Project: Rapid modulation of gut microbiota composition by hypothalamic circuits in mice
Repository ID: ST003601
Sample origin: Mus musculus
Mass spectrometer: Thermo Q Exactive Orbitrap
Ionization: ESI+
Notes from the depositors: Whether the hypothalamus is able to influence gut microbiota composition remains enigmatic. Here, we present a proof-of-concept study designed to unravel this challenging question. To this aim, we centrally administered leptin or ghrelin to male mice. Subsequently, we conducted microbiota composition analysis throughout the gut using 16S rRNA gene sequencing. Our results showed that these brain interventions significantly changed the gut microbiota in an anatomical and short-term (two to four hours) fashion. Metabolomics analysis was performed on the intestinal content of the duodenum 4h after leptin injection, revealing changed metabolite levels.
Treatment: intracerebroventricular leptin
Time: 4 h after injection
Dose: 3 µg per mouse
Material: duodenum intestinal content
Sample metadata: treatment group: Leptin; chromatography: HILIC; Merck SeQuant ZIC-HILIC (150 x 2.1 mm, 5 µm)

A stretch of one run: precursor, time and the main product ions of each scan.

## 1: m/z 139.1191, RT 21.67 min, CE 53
strong (>30%): 92.110
medium (5-30%): 92.003 94.065 110.095 74.087 90.093 107.110

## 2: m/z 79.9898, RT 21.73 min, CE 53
strong (>30%): 70.008 73.394 56.061 63.589

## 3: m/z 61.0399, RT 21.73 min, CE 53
strong (>30%): 61.040 61.084 61.029

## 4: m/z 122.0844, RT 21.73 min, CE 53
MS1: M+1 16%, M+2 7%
strong (>30%): 77.091 92.003
medium (5-30%): 62.972 73.979

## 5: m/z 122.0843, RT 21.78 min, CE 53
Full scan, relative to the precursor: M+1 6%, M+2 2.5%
strong (>30%): 75.076
medium (5-30%): 105.070 122.085
weak (<5%): 79.054

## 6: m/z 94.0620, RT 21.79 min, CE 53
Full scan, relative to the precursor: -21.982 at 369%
strong (>30%): 51.670 52.777 55.846 71.004

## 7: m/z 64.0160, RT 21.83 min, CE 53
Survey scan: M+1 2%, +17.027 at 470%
strong (>30%): 64.018 55.329

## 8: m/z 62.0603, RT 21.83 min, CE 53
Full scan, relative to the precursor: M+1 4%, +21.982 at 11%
strong (>30%): 62.060

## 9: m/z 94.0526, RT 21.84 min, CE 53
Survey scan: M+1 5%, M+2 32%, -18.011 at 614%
strong (>30%): 52.019 51.878 57.448 76.849 63.667

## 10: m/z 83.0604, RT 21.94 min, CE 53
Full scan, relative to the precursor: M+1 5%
strong (>30%): 56.050

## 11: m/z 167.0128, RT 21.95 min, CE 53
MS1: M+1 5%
strong (>30%): 121.084 104.058
medium (5-30%): 121.077 92.058 84.960 53.039

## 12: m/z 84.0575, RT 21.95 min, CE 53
strong (>30%): 56.050 69.058

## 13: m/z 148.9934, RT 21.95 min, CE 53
strong (>30%): 92.001 107.967 62.186 50.666 99.691 66.413 56.270 69.910 59.852 56.733

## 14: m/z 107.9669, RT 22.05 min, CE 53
strong (>30%): 63.000
medium (5-30%): 67.769 93.593 58.818 50.179

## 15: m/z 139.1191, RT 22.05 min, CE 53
strong (>30%): 92.110 121.040
medium (5-30%): 93.045

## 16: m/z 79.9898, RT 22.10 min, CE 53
strong (>30%): 61.143 63.031 76.272 64.041 57.152

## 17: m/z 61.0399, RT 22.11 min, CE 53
strong (>30%): 61.040
medium (5-30%): 54.471 59.257

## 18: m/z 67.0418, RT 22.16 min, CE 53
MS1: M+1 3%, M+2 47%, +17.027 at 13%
strong (>30%): 67.029 66.034
medium (5-30%): 67.038

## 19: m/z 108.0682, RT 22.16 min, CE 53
strong (>30%): 63.000
medium (5-30%): 86.007 69.050

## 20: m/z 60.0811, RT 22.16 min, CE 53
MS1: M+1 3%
strong (>30%): 60.081
medium (5-30%): 60.045
weak (<5%): 60.056

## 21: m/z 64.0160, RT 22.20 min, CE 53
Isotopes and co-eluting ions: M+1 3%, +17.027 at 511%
strong (>30%): 64.018 54.846 60.242 54.443 54.843 58.524 58.055 53.537 58.785 58.017 57.000 57.417 54.906 59.217 62.442 53.009 60.653 54.511 55.964 52.991 54.067

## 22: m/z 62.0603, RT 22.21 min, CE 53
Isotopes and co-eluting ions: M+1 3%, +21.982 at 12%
strong (>30%): 62.060

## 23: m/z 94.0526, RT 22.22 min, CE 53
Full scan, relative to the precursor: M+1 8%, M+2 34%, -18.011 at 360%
strong (>30%): 52.019 80.896 53.080

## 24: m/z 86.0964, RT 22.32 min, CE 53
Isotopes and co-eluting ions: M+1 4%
strong (>30%): 86.097 58.065

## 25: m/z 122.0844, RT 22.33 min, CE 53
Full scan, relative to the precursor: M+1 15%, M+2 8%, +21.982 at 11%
strong (>30%): 77.091 59.068
medium (5-30%): 74.305 115.500 64.279

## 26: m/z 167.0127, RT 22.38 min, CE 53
strong (>30%): 121.084 104.058
medium (5-30%): 92.004 84.960 62.005

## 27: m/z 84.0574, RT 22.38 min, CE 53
strong (>30%): 56.050 53.024

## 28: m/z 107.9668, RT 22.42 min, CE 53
strong (>30%): 63.000 72.081 51.002
medium (5-30%): 55.933 52.000

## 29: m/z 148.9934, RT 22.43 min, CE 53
strong (>30%): 107.968 92.003 77.496 116.970 85.305 80.808 62.790

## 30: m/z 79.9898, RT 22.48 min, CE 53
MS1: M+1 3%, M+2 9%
strong (>30%): 70.061 50.056 56.583 51.732 50.073 53.280

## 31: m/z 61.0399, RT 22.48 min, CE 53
strong (>30%): 61.040
medium (5-30%): 53.242 54.341

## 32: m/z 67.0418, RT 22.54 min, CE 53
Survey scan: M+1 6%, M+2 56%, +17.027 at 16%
strong (>30%): 52.243 61.509 58.940 55.777

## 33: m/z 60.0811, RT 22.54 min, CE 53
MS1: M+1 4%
strong (>30%): 60.081
weak (<5%): 60.045 60.056

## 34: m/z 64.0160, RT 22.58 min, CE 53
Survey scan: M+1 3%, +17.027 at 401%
strong (>30%): 64.018 50.532

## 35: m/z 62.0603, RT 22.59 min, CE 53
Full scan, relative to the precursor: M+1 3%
strong (>30%): 62.060
medium (5-30%): 57.264

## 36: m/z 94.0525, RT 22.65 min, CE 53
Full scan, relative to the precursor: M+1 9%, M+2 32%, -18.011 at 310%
strong (>30%): 72.071 71.766 85.365

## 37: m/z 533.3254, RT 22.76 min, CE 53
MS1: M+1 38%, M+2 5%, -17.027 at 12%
strong (>30%): 92.004 317.458 136.462 216.219 56.081 92.172 50.821 53.779 81.250

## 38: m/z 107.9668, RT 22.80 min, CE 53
strong (>30%): 63.000
medium (5-30%): 81.502

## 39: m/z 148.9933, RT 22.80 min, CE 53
strong (>30%): 102.648 107.967 79.970 61.011 62.389 69.459 75.857 58.811 50.191

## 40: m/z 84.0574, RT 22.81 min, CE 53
strong (>30%): 56.050 51.946 58.926

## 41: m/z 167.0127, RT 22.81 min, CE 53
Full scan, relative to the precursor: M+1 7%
strong (>30%): 121.084 104.058
medium (5-30%): 120.081 92.003 139.087 73.976 67.022

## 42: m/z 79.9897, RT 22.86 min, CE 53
strong (>30%): 66.078 68.841 51.515 51.320

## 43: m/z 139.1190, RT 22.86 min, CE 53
strong (>30%): 92.110 121.040
medium (5-30%): 101.924

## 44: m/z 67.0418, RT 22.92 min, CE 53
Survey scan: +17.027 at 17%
strong (>30%): 59.237 61.246 63.088 56.918 59.071

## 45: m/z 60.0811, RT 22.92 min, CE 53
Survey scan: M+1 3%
strong (>30%): 60.081
weak (<5%): 60.045 60.056

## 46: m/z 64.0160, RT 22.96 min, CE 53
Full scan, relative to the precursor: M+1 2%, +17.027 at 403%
strong (>30%): 52.628 55.445

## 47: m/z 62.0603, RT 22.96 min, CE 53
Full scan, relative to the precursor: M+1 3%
strong (>30%): 62.060
medium (5-30%): 61.258

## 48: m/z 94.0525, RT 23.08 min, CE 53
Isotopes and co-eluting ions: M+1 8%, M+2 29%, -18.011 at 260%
strong (>30%): 52.019 60.217 76.548 61.385 69.215 55.441

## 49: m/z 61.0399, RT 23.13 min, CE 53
strong (>30%): 61.040
medium (5-30%): 57.764

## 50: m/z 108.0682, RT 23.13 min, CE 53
strong (>30%): 63.000
medium (5-30%): 92.001 102.815 73.345 66.244 61.736 60.470

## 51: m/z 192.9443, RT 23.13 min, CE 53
strong (>30%): 92.004 152.065
medium (5-30%): 84.745 173.388 165.987 78.749 115.223 81.447 53.821

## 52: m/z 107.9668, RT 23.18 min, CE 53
strong (>30%): 63.000
medium (5-30%): 67.042 86.069

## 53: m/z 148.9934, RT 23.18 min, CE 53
strong (>30%): 107.967 87.124 110.090

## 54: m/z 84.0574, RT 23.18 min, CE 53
strong (>30%): 56.050 69.005

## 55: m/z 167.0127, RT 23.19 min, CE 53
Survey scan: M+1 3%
strong (>30%): 121.084 104.058
medium (5-30%): 92.003 124.910

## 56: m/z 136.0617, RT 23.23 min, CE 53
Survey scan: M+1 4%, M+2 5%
strong (>30%): 136.062
medium (5-30%): 119.035 92.024 91.055
weak (<5%): 67.029

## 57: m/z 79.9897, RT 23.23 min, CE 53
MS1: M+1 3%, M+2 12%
strong (>30%): 63.220 68.576 69.145 59.800 58.737 69.517

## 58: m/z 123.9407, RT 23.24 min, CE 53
strong (>30%): 77.091
medium (5-30%): 92.000 62.057 69.930 59.057

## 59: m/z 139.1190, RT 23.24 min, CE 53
strong (>30%): 92.110
medium (5-30%): 92.005 92.000 132.145

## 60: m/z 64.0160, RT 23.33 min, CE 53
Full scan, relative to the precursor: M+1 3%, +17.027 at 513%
strong (>30%): 64.018 54.546 51.113
